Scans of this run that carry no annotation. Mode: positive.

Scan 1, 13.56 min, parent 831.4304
270.985 17
273.179 10
288.995 3
321.179 12
329.026 10
555.218 100
603.218 53
604.213 3
831.425 82

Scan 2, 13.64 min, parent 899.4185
65.898 4
72.899 3
80.010 4
261.207 4
270.985 7
276.776 4
321.100 4
345.021 9
358.863 5
436.772 4
501.151 4
555.218 68
603.220 41
685.769 5
702.095 4
782.751 4
831.426 100
849.430 6

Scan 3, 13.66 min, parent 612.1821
91.057 45
149.044 11
167.055 27
221.083 11
239.094 54
240.094 17
241.091 26
285.008 21
287.008 16
299.060 39
300.061 18
301.058 33
303.019 14
355.068 61
356.069 35
357.066 100
375.076 17
420.991 19

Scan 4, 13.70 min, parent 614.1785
91.057 46
167.055 28
169.051 17
239.094 35
240.094 20
241.091 43
287.007 23
299.059 20
300.060 15
301.058 46
305.017 14
355.068 22
356.069 20
357.066 100
358.066 41
359.064 62
375.077 20
422.990 16

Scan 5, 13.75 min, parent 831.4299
239.093 3
270.985 23
273.179 10
288.995 4
299.059 4
321.179 13
322.182 2
329.026 12
355.069 5
359.029 2
555.218 100
556.222 22
603.218 64
604.221 19
831.426 70

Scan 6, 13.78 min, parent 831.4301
230.993 2
239.094 3
270.985 22
271.989 2
273.178 10
288.995 3
299.060 4
321.179 12
322.181 2
323.040 2
329.027 13
355.069 5
555.218 100
556.221 23
603.218 65
604.222 17
831.426 70

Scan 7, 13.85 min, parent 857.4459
270.985 16
273.178 5
288.995 3
329.026 7
347.195 11
453.277 2
555.218 100
556.212 3
581.230 3
629.233 21
857.442 39

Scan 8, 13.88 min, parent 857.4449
230.993 2
270.985 14
273.179 5
288.995 2
329.026 9
347.194 11
555.218 100
556.223 5
629.233 21
857.441 40

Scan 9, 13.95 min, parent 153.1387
70.942 1
88.952 1
106.962 1
108.960 1
111.968 10
129.978 15
130.016 2
147.974 1
148.026 1
153.138 100

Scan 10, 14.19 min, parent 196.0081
125.964 4
136.076 4
139.981 26
142.981 87
143.975 4
149.961 9
150.090 6
154.086 4
154.981 100
157.992 23
164.070 6
172.977 11
172.992 35
178.122 11
184.008 16
190.986 7
192.785 4
196.008 19

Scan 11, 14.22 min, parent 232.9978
88.969 21
104.008 25
118.061 20
124.845 23
125.879 24
141.936 21
159.117 39
173.097 74
173.133 39
177.091 56
187.076 41
187.112 73
187.148 29
191.107 42
194.944 37
205.123 50
215.104 81
220.959 100

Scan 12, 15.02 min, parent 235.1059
111.053 17
147.080 2
151.038 47
151.075 2
161.095 3
175.075 3
175.111 3
175.148 1
179.069 1
179.106 2
189.091 2
189.128 3
193.121 2
203.069 1
207.100 2
217.085 3
217.120 4
235.105 100

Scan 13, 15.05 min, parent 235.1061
111.053 18
147.080 2
147.117 2
151.038 48
151.075 2
161.096 2
175.075 4
175.112 3
179.070 2
179.106 4
189.091 3
189.127 4
193.086 2
193.122 2
207.101 3
217.082 4
217.121 6
235.106 100

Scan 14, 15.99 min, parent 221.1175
119.085 4
121.064 3
133.100 6
147.116 5
161.059 3
161.095 7
161.130 4
165.054 20
175.075 7
175.111 11
179.106 21
193.085 6
193.121 6
193.158 5
203.069 7
203.106 12
203.142 7
221.115 100

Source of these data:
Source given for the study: environmental samples
Acquired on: LTQ Orbitrap Elite
Extract: PPL solid-phase extraction
Method: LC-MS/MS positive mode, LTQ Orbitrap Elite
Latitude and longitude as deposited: 32.58 N, 117.13 W
Setting: surf zone
Material: seawater or river water
Site: Imperial Beach
Dataset: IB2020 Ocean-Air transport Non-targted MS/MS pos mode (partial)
